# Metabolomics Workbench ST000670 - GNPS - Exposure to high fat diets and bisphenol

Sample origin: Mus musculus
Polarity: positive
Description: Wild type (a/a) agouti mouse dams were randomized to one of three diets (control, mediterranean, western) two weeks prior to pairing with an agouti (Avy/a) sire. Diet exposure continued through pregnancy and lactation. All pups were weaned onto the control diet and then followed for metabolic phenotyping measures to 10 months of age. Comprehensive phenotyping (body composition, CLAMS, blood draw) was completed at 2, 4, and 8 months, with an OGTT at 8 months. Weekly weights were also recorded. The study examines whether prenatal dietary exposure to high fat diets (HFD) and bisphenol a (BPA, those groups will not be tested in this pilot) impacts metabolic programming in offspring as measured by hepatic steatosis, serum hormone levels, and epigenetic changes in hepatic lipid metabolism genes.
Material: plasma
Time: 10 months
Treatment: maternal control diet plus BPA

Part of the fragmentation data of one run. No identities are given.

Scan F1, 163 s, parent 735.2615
184.0724   0.20
520.3747   0.08
521.3284   0.02
538.3854   1.00
735.2700   0.68

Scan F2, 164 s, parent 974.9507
581.2428   0.15
582.2464   0.02
637.3059   1.00
638.3084   0.21
639.3116   0.06
640.3168   0.04
654.3331   0.18
655.3340   0.05
659.2877   0.69
660.2910   0.10
738.4216   0.14
974.9631   0.16

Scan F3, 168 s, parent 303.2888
55.0611   0.14
58.0691   0.07
88.1146   0.18
107.0697   1.00
128.0630   0.16
138.9647   0.77
156.9739   0.18
163.0734   0.12
173.1265   0.19
181.0994   0.07
198.9896   0.14
199.0183   0.95
213.0258   0.63
220.9735   0.50
220.9843   0.14
260.1615   0.23
285.1811   0.20
286.2020   0.25

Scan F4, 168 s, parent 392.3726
57.0714   0.02
114.1354   0.01
121.0276   0.03
149.0226   0.65
150.0264   0.37
151.0964   0.16
167.0329   0.10
168.0378   0.05
261.1457   0.01
279.1569   0.01
280.1636   0.06
309.1562   0.03
347.3118   0.03
375.2124   0.01
392.3735   1.00

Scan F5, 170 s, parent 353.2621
84.0848   0.10
127.0875   0.07
128.9526   0.02
149.1339   0.05
165.1645   0.03
195.0185   0.24
237.0305   0.13
265.2813   0.11
270.1527   0.25
280.1005   0.04
324.2404   0.08
325.2698   1.00
338.9661   0.08
339.2901   0.18
353.2643   0.91

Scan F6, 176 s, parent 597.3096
59.0619   0.21
146.9847   0.01
344.6543   0.01
355.3158   0.02
455.1395   0.11
473.1447   0.01
483.1892   0.01
501.2943   0.18
537.2105   0.01
537.2759   0.03
539.2607   0.02
539.3912   0.11
539.4253   0.03
560.3181   0.01
560.3685   0.39
560.4443   0.01
560.4666   0.01
597.3086   1.00

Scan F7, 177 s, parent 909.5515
379.2819   0.02
525.1786   0.02
553.2561   1.00
581.2421   0.09
637.3047   0.18
654.3321   0.03
909.5524   0.14

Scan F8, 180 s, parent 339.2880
102.1260   0.07
130.1718   0.05
149.0211   1.00
149.0381   0.17
177.0059   0.37
177.0435   0.12
237.0377   0.21
292.9865   0.24
313.1477   0.25
313.1700   0.49
313.3239   0.57

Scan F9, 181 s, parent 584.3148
119.0857   0.07
133.0641   0.04
263.1274   0.15
307.1183   0.04
397.1978   0.10
411.1790   0.05
531.2722   1.00
539.2509   0.04
576.3276   0.31

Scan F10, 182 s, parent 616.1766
263.1270   0.07
307.1165   0.03
397.2021   0.12
411.1843   0.12
531.2702   1.00
539.2535   0.09
557.1659   0.05
567.4435   0.03
576.3301   0.36
584.3126   0.08
584.4746   0.03
616.1732   0.46

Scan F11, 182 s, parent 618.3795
88.0763   0.03
88.1131   0.73
119.0845   0.04
161.1307   0.02
263.1295   0.02
397.2003   0.04
411.1770   0.02
531.2737   0.32
557.1619   0.05
576.3277   0.06
616.1727   0.21
616.4650   0.02
618.3762   1.00

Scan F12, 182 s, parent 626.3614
88.1122   0.04
432.3924   0.03
433.3892   0.04
531.2755   0.23
557.1608   0.03
573.3124   0.03
616.1705   0.06
618.1805   0.08
618.3726   1.00
618.4274   0.02
626.3557   0.15

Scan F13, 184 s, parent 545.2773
119.0850   0.05
133.0654   0.03
183.0416   0.07
229.0021   0.11
243.1032   0.02
263.1268   0.08
307.1197   0.03
379.1037   0.02
397.2009   0.08
411.1804   0.06
435.1693   0.30
531.2744   1.00
545.2787   0.12

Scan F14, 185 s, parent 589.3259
59.0624   0.73
419.1797   0.02
553.2554   0.34
569.2303   0.43
587.4545   0.02
589.3271   1.00

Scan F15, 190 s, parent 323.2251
56.9640   0.05
56.9692   0.10
127.0899   0.05
323.2246   1.00

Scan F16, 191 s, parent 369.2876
253.2513   0.14
271.2635   0.05
327.2885   1.00
345.3003   0.39
351.3069   0.21
362.3239   0.04
369.2871   0.77

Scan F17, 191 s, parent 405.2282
253.2570   0.07
326.2514   0.04
327.2899   0.56
331.3253   0.06
345.3016   0.19
351.3062   0.13
359.2425   0.04
362.3254   0.03
368.1046   0.04
369.2877   1.00

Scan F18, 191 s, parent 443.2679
253.2558   0.06
323.2293   0.26
327.2184   0.30
327.2895   0.31
341.2352   0.97
345.2315   0.29
345.2990   0.14
351.3073   0.06
359.2459   1.00
362.3275   0.06
369.2882   0.71
383.2456   0.32
383.2786   0.13
401.2599   0.22
401.2941   0.17
405.2309   0.08
405.2928   0.18
443.2656   0.72

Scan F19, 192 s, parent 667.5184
219.1737   0.31
323.2276   0.03
327.2220   0.13
341.2356   0.15
345.2314   0.13
359.2449   0.09
383.2472   0.03
387.2822   0.02
401.2606   0.02
552.3967   0.05
569.3890   0.02
580.3712   0.03
597.3977   0.30
607.5027   0.19
629.4000   0.16
629.4699   0.07
665.3967   0.02
667.5177   1.00

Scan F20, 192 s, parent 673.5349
219.1739   0.05
327.2213   0.13
329.2429   1.00
341.2362   0.16
345.2333   0.11
359.2458   0.11
367.2826   0.16
383.2542   0.03
389.2601   0.06
401.2545   0.03
597.4074   0.13
607.4942   0.15
625.5162   0.02
629.4004   0.08
629.4782   0.03
631.5131   0.05
667.5162   0.88
673.5338   0.51

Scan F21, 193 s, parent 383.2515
81.0717   0.03
135.1166   0.02
157.1054   0.04
323.2270   0.15
327.2236   0.02
341.2353   1.00
359.2468   0.60
366.3017   0.03
366.3374   0.02
367.2767   0.03
377.2526   0.02
383.2548   0.80

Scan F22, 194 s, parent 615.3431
146.9801   0.01
359.2557   0.03
369.3368   0.03
413.2587   0.02
413.2732   0.02
471.2520   0.06
471.2798   0.04
471.3196   0.04
487.2773   0.24
487.2986   0.01
497.2895   0.04
515.3145   0.24
518.3174   0.04
546.3488   0.48
572.6234   0.02
574.3828   0.63
574.4673   0.02
615.3406   1.00

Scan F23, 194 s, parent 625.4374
165.0895   0.05
166.0956   0.05
219.1703   0.05
369.3345   0.04
432.3965   0.16
471.2642   0.05
487.2805   0.11
497.2835   0.07
515.3054   0.09
518.3271   0.05
546.3550   0.29
574.3853   0.30
574.4351   0.04
615.3411   1.00
615.4470   0.14
615.4704   0.15
615.5061   0.08
625.4368   0.76

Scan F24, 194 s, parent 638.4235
59.0616   0.30
165.0924   0.18
166.0923   0.07
431.3930   0.13
432.3901   0.24
432.4141   0.04
497.2800   0.09
515.3118   0.16
546.3391   0.15
546.3583   0.09
574.3850   0.18
608.4325   0.07
615.3453   0.79
615.4548   0.14
615.4927   0.07
625.3741   0.12
625.4370   1.00
638.4301   0.87

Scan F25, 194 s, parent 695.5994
350.3053   0.04
351.3085   1.00
431.3901   0.03
432.3875   0.02
515.3182   0.02
546.3553   0.04
574.3810   0.03
580.5346   0.03
615.3364   0.07
615.4575   0.03
625.4377   0.12
638.3116   0.02
638.3280   0.02
638.4308   0.12
695.5999   0.33

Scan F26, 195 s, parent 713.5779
350.3029   0.02
351.3080   1.00
367.2802   0.27
368.2851   0.39
369.2896   0.25
615.3506   0.02
625.4316   0.09
638.4246   0.07
638.4556   0.02
653.4721   0.02
653.5466   0.05
695.4755   0.03
695.6050   0.23
713.5817   0.05

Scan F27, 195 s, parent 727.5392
327.2227   0.05
341.2352   0.04
345.2309   0.06
351.3076   0.14
359.2459   0.03
367.2828   0.12
368.2845   0.18
369.2892   0.10
383.2503   0.04
401.2565   0.02
443.2681   0.17
607.4968   0.08
653.5371   0.03
667.5195   1.00
685.5327   0.03
695.6033   0.07
713.5809   0.04
727.5430   0.10

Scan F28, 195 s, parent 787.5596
327.2216   0.10
341.2349   0.05
345.2299   0.12
351.3096   0.05
359.2473   0.05
367.2798   0.04
368.2854   0.07
369.2894   0.03
383.2458   0.07
401.2568   0.04
443.2693   0.29
461.2844   0.03
607.4985   0.09
667.5184   1.00
685.5263   0.05
695.6046   0.04
727.5436   0.15
787.5635   0.19

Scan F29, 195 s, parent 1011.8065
327.2217   0.06
345.2315   0.08
351.3053   0.02
369.2884   0.02
383.2472   0.04
401.2600   0.04
443.2676   0.19
653.5005   0.04
667.5196   1.00
685.5299   0.03
695.6067   0.02
727.4786   0.03
727.5434   0.19
787.4758   0.02
787.5630   0.17
787.6159   0.03
951.7975   0.02
1011.8124   0.70

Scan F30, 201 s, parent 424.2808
163.1466   0.13
181.1550   0.08
209.1706   0.06
226.1798   0.14
228.1954   0.10
237.1494   0.44
239.1465   0.25
244.1885   0.48
244.2059   0.21
245.1754   0.29
249.1274   0.07
252.1359   0.36
266.1559   0.20
341.2359   0.49
359.2391   0.46
401.2507   0.07
407.3425   0.16
424.2833   1.00
